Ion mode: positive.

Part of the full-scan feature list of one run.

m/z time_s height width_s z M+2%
188.976 433 7.9e0 8 - -
147.955 434 1.0e1 8 - -
111.969 434 8.1e0 9 - -
159.964 435 1.5e1 15 - -
185.988 435 1.4e1 8 - -
291.893 435 1.0e1 8 - -
252.856 435 7.2e0 10 - -
128.035 435 5.1e0 6 - -
197.926 435 4.1e0 8 - -
114.965 436 2.2e1 10 - -
187.926 437 2.3e1 13 - -
135.972 437 1.9e1 16 - -
100.957 437 1.9e1 11 - -
267.892 437 1.1e1 8 - -
241.889 437 7.1e0 8 - -
102.967 437 6.1e0 5 - -
103.961 438 9.1e0 9 - -
300.860 438 9.1e0 12 - -
244.887 438 8.1e0 13 - -
157.998 439 1.2e1 7 - -
106.905 439 4.1e0 9 - -
243.886 440 2.1e1 10 - -
313.897 440 1.1e1 8 - -
161.972 440 4.1e0 6 - -
109.515 440 4.1e0 10 - -
124.959 441 1.3e1 8 - -
304.856 441 1.2e1 17 - -
183.923 442 9.1e0 7 - -
256.850 442 4.1e0 6 - -
178.988 444 2.0e1 14 - -
116.970 444 1.3e1 9 - -
101.097 444 8.1e0 11 - -
165.982 444 4.1e0 7 - -
126.965 445 1.0e1 7 - -
313.902 445 1.0e1 7 - -
100.975 445 9.5e0 8 - -
101.070 445 8.7e0 7 - -
185.985 446 1.3e1 10 - -
116.973 446 1.0e1 17 - -
106.905 446 4.1e0 9 - -
153.123 447 9.1e0 10 - -
109.965 448 1.5e1 10 - -
147.955 448 1.0e1 8 - -
155.969 448 8.1e0 9 - -
303.852 448 7.4e0 9 - -
149.989 448 7.1e0 8 - -
113.015 448 4.1e0 7 - -
170.089 448 3.0e0 8 - -
142.959 450 9.3e0 8 - -
106.993 450 5.1e0 16 - -
183.927 451 1.0e1 10 - -
128.523 451 9.1e0 10 - -
236.945 451 5.1e0 6 - -
541.085 452 1.3e1 9 - -
155.969 452 8.1e0 9 - -
226.093 452 8.1e0 8 - -
112.015 453 2.2e1 17 - -
320.000 453 1.6e1 9 - -
159.964 453 1.5e1 10 - -
391.281 453 1.1e1 15 - -
106.516 453 3.0e0 10 - -
143.089 454 1.0e1 6 - -
327.975 454 1.0e1 8 - -
179.069 454 8.3e0 7 - -
116.949 454 7.8e0 11 - -
390.982 454 7.1e0 7 - -
142.990 455 2.3e1 20 - -
313.906 455 1.2e1 5 - -
160.080 456 1.5e1 7 - -
184.922 456 1.2e1 7 - -
324.989 456 1.0e1 7 - -
255.863 456 5.1e0 8 - -
102.506 457 1.5e1 33 - -
245.885 457 7.1e0 11 - -
298.086 457 6.1e0 8 - -
144.960 458 9.6e0 10 - -
304.876 458 8.1e0 13 - -
155.964 458 4.1e0 8 - -
188.980 459 1.0e1 7 - -
244.892 459 9.1e0 9 - -
182.963 460 2.7e1 56 - -
114.965 460 2.2e1 8 - -
112.019 460 2.0e1 6 - -
147.951 460 1.7e1 9 - -
101.070 460 9.1e0 10 - -
443.768 460 8.1e0 6 - -
133.928 460 5.6e0 8 - -
149.932 461 1.3e1 6 - -
303.868 461 8.1e0 8 - -
131.972 461 4.1e0 7 - -
116.966 462 1.9e1 12 - -
118.962 462 8.1e0 13 - -
178.991 463 2.6e1 11 - -
313.898 464 1.3e1 9 - -
109.514 464 8.1e0 18 - -
100.962 465 1.9e1 19 - -
158.002 465 1.4e1 10 - -
126.970 465 1.1e1 9 - -
300.869 465 1.0e1 8 - -
149.936 465 9.1e0 9 - -
153.125 465 8.1e0 10 - -
243.883 466 1.8e1 24 - -
109.970 466 1.7e1 10 - -
189.929 466 1.3e1 10 - -
238.083 466 6.1e0 6 - -
256.855 466 5.1e0 8 - -
121.958 467 7.1e0 9 - -
283.856 467 6.1e0 6 - -
298.858 467 6.1e0 7 - -
131.976 467 3.0e0 7 - -
128.951 468 2.1e1 41 - -
306.884 468 7.1e0 8 - -
181.921 469 1.2e1 8 - -
135.970 470 1.9e1 16 - -
160.078 470 7.1e0 8 - -
114.961 471 2.0e1 6 - -
185.925 471 1.9e1 10 - -
161.970 471 9.1e0 6 - -
128.031 471 6.1e0 10 - -
111.973 473 8.0e0 8 - -
285.854 473 5.1e0 12 - -
187.930 474 2.2e1 9 - -
183.926 474 1.0e1 12 - -
100.959 475 2.2e1 8 - -
149.931 475 1.6e1 11 - -
108.515 475 1.3e1 20 - -
128.035 475 7.1e0 9 - -
147.948 476 1.3e1 14 - -
158.007 476 1.1e1 10 - -
295.877 477 1.0e1 6 - -
110.972 478 1.0e1 17 - -
174.957 478 5.1e0 11 - -
108.959 480 1.3e1 7 - -
159.962 480 1.2e1 12 - -
661.043 480 8.1e0 12 - -
313.912 480 7.8e0 6 - -
121.963 480 3.0e0 8 - -
184.926 481 1.4e1 14 - -
432.009 482 1.0e1 10 - -
127.035 482 1.0e1 8 - -
291.892 482 9.1e0 10 - -
202.429 482 6.1e0 8 - -
185.921 483 1.8e1 11 - -
119.962 483 1.1e1 6 - -
109.512 483 4.1e0 10 - -
518.114 484 2.2e1 5 - -
522.114 484 8.2e0 7 - -
149.026 484 6.1e0 8 - -
112.959 485 1.9e1 19 - -
267.896 485 1.5e1 22 - -
116.972 485 1.2e1 9 - -
189.925 485 1.2e1 6 - -
103.962 485 1.0e1 13 - -
160.075 485 7.1e0 6 - -
252.858 485 6.1e0 9 - -
108.963 486 2.1e1 17 - -
518.099 487 2.1e1 6 - -
231.049 487 1.3e1 13 - -
118.961 487 8.8e0 6 - -
335.060 489 2.6e1 9 - -
519.112 489 1.6e1 8 - -
187.925 490 2.3e1 20 - -
243.884 490 2.0e1 16 - -
128.952 490 1.6e1 16 - -
313.902 490 1.0e1 8 - -
153.129 490 1.0e1 7 - -
181.928 490 9.1e0 9 - -
110.975 491 1.4e1 15 - -
189.929 491 1.3e1 8 - -
298.856 491 1.2e1 16 - -
126.967 491 1.2e1 15 - -
100.470 491 7.1e0 8 - -
263.119 491 5.1e0 7 - -
112.961 492 1.9e1 22 - -
114.974 492 1.9e1 8 - -
114.963 493 2.1e1 9 - -
135.969 493 1.8e1 8 - -
109.516 493 7.1e0 10 - -
179.067 493 5.1e0 7 - -
211.168 494 1.7e1 10 - -
109.971 494 1.4e1 24 - -
133.927 494 7.1e0 10 - -
244.886 494 6.1e0 13 - -
153.958 495 1.8e1 5 - -
156.992 495 1.5e1 9 - -
157.999 496 1.4e1 13 - -
109.967 496 1.2e1 18 - -
258.890 496 7.1e0 8 - -
330.118 496 7.1e0 8 - -
182.964 497 2.4e1 26 - -
375.028 498 2.6e1 5 - -
159.965 498 1.4e1 5 - -
279.155 498 8.1e0 6 - -
122.516 499 2.4e1 12 - -
567.112 499 2.0e1 10 - -
483.949 499 1.5e1 11 - -
119.960 499 1.4e1 9 - -
352.027 499 8.1e0 5 - -
146.956 499 6.2e0 11 - -
184.924 500 1.6e1 10 - -
123.513 500 1.2e1 12 - -
158.004 500 1.1e1 10 - -
296.015 501 5.8e0 6 - -
135.528 502 2.3e1 10 - -
116.974 502 1.3e1 9 - -
100.960 503 2.2e1 30 - -
347.030 504 2.5e1 5 1 -
185.985 504 1.2e1 29 - -
588.113 504 1.2e1 13 - -
262.555 505 2.7e1 11 - -
175.114 505 1.7e1 4 - -
154.121 505 1.5e1 13 - -
137.030 505 8.8e0 10 - -
391.273 505 7.1e0 10 - -
202.999 506 2.3e1 9 - -
264.053 506 1.9e1 13 - -
435.946 506 1.6e1 6 - -
295.883 506 9.1e0 7 - -
179.067 506 8.1e0 11 - -
436.938 506 8.1e0 8 - -
138.032 506 6.1e0 8 - -
114.966 509 2.0e1 13 - -
304.853 509 1.8e1 8 - -
102.011 509 8.1e0 9 - -
161.974 509 7.1e0 9 - -
189.924 510 1.2e1 17 - -
144.963 510 1.0e1 11 - -
103.963 510 8.1e0 24 - -
128.952 511 2.0e1 11 - -
141.988 512 1.8e1 12 - -
142.991 513 1.9e1 27 - -
109.970 513 1.2e1 7 - -
185.981 513 1.1e1 8 - -
118.961 513 8.1e0 11 - -
296.883 513 8.1e0 6 - -
119.957 514 1.2e1 10 - -
607.156 516 1.1e1 17 - -
187.926 517 2.6e1 5 - -
142.986 517 1.9e1 9 - -
202.422 517 4.1e0 7 - -
178.990 518 1.7e1 9 - -
119.961 518 1.7e1 15 - -
250.859 518 1.3e1 10 - -
170.095 518 8.1e0 7 - -
155.006 518 5.1e0 10 - -
181.927 519 1.9e1 15 - -
243.882 520 2.1e1 13 - -
164.072 520 8.1e0 7 - -
100.386 520 5.5e0 9 - -
224.093 521 1.7e1 4 - -
184.922 521 1.6e1 11 - -
134.059 521 1.1e1 5 - -
191.094 522 2.5e1 13 - -
130.967 522 2.2e1 24 - -
162.054 522 1.8e1 12 - -
159.964 522 1.2e1 13 - -
301.849 522 7.4e0 9 - -
156.965 524 8.1e0 8 - -
118.965 524 5.1e0 8 - -
187.924 525 2.5e1 9 - -
124.960 525 1.4e1 14 - -
147.063 525 1.3e1 6 - -
265.855 525 6.7e0 7 - -
108.961 526 1.7e1 22 - -
108.515 526 1.2e1 44 - -
240.089 527 1.9e1 6 - -
191.098 527 1.8e1 8 - -
189.927 527 1.3e1 15 - -
267.895 527 1.1e1 6 - -
106.906 527 6.1e0 5 - -
133.045 528 4.1e0 11 - -
116.966 531 1.0e1 6 - -
295.872 531 9.1e0 7 - -
111.968 531 6.4e0 6 - -
158.000 532 1.2e1 14 - -
195.996 532 6.1e0 13 - -
257.849 533 8.1e0 11 - -
109.970 534 1.4e1 9 - -
391.284 534 1.1e1 9 - -
101.068 534 8.6e0 7 - -
118.962 534 8.1e0 7 - -
211.432 534 6.1e0 8 - -
100.406 534 4.1e0 6 - -
178.991 535 1.8e1 23 - -
155.974 535 1.4e1 7 - -
114.971 535 1.3e1 6 - -
113.015 535 9.1e0 21 - -
268.897 535 6.1e0 11 - -
158.005 536 1.2e1 10 - -
186.922 536 1.2e1 8 - -
171.142 536 7.1e0 8 - -
165.978 536 5.1e0 9 - -
110.978 537 1.0e1 17 - -
102.008 537 7.1e0 11 - -
184.928 538 1.9e1 14 - -
185.929 538 1.8e1 8 - -
474.237 539 2.5e1 5 - -
147.951 539 1.3e1 9 - -
102.960 540 6.1e0 11 - -
105.070 541 2.2e1 14 - -
100.962 542 2.0e1 8 - -
153.959 542 1.6e1 18 - -
119.959 542 1.4e1 19 - -
111.519 542 1.1e1 17 - -
259.865 542 6.1e0 11 - -
176.961 542 6.1e0 9 - -
234.102 543 1.7e1 8 - -
185.989 543 1.0e1 8 - -
109.512 543 7.1e0 10 - -
182.964 544 2.1e1 11 - -
142.987 544 1.8e1 14 - -
241.880 544 1.5e1 9 - -
159.969 544 1.0e1 19 - -
102.089 544 9.2e0 13 - -
126.970 544 9.1e0 6 - -
256.912 544 7.3e0 9 - -
291.887 545 1.0e1 14 - -
155.009 545 6.1e0 14 - -
171.147 546 8.1e0 11 - -
159.969 547 1.0e1 19 - -
265.181 547 8.1e0 9 - -
488.257 548 1.3e1 13 - -
281.100 548 9.5e0 10 - -
490.118 548 9.1e0 9 - -
482.821 548 5.1e0 9 - -
130.968 549 1.4e1 9 - -
432.230 549 1.2e1 6 - -
181.927 549 1.1e1 10 - -
189.925 549 7.1e0 9 - -
267.123 550 1.5e1 9 - -
284.907 550 6.1e0 9 - -
221.081 550 5.1e0 5 - -
184.924 551 1.5e1 13 - -
153.957 551 1.3e1 8 - -
185.983 551 9.6e0 8 - -
259.384 552 5.1e0 8 - -
100.630 552 3.0e0 12 - -
185.926 553 1.3e1 16 - -
223.990 553 9.1e0 8 - -
108.909 553 4.1e0 13 - -
106.906 553 3.0e0 6 - -
128.954 554 1.1e1 8 - -
201.977 554 4.1e0 7 - -
277.183 555 1.0e1 7 - -
117.933 556 9.8e0 11 - -
301.859 556 8.1e0 7 - -
116.968 557 1.5e1 6 - -
155.005 557 4.0e0 7 - -
189.926 558 1.5e1 7 - -
156.990 558 1.3e1 9 - -
108.515 558 1.2e1 7 - -
149.931 559 7.1e0 6 - -
146.956 559 5.1e0 6 - -
109.968 560 1.5e1 31 - -
126.970 560 1.1e1 7 - -
281.050 560 7.1e0 4 - -
100.345 560 4.1e0 7 - -
245.885 561 1.5e1 12 - -
202.425 561 5.1e0 12 - -
109.972 562 1.2e1 14 - -
248.873 562 4.1e0 6 - -
184.929 564 1.8e1 17 - -
161.972 564 1.4e1 11 - -
119.961 564 1.4e1 6 - -
108.963 564 1.3e1 27 - -
121.960 564 5.1e0 6 - -
185.922 565 1.9e1 18 - -
113.014 565 6.1e0 7 - -
313.903 566 1.4e1 4 - -
174.960 566 6.1e0 11 - -
111.521 567 1.6e1 17 - -
101.068 567 1.1e1 17 - -
100.196 567 5.2e0 9 - -
178.992 568 1.8e1 18 - -
153.960 568 1.7e1 30 - -
158.003 568 1.2e1 13 - -
102.008 568 9.1e0 9 - -
153.128 569 1.0e1 19 - -
128.034 569 8.1e0 12 - -
100.089 569 4.1e0 8 - -
250.867 570 1.6e1 13 - -
285.909 570 7.7e0 9 - -
125.964 571 2.4e1 63 - -
183.921 571 1.2e1 7 - -
223.989 571 1.0e1 8 - -
102.960 571 8.1e0 7 - -
272.886 571 6.1e0 8 - -
135.970 572 2.4e1 20 - -
261.888 572 7.2e0 6 - -
101.101 572 4.1e0 9 - -
144.984 574 1.1e1 9 - -
146.956 574 7.1e0 7 - -
100.956 575 1.4e1 18 - -
111.970 575 1.2e1 22 - -
161.967 575 1.1e1 9 - -
101.072 575 9.9e0 10 - -
287.850 575 6.8e0 12 - -
182.961 576 2.6e1 43 - -
391.287 576 1.2e1 12 - -
211.431 576 9.1e0 8 - -
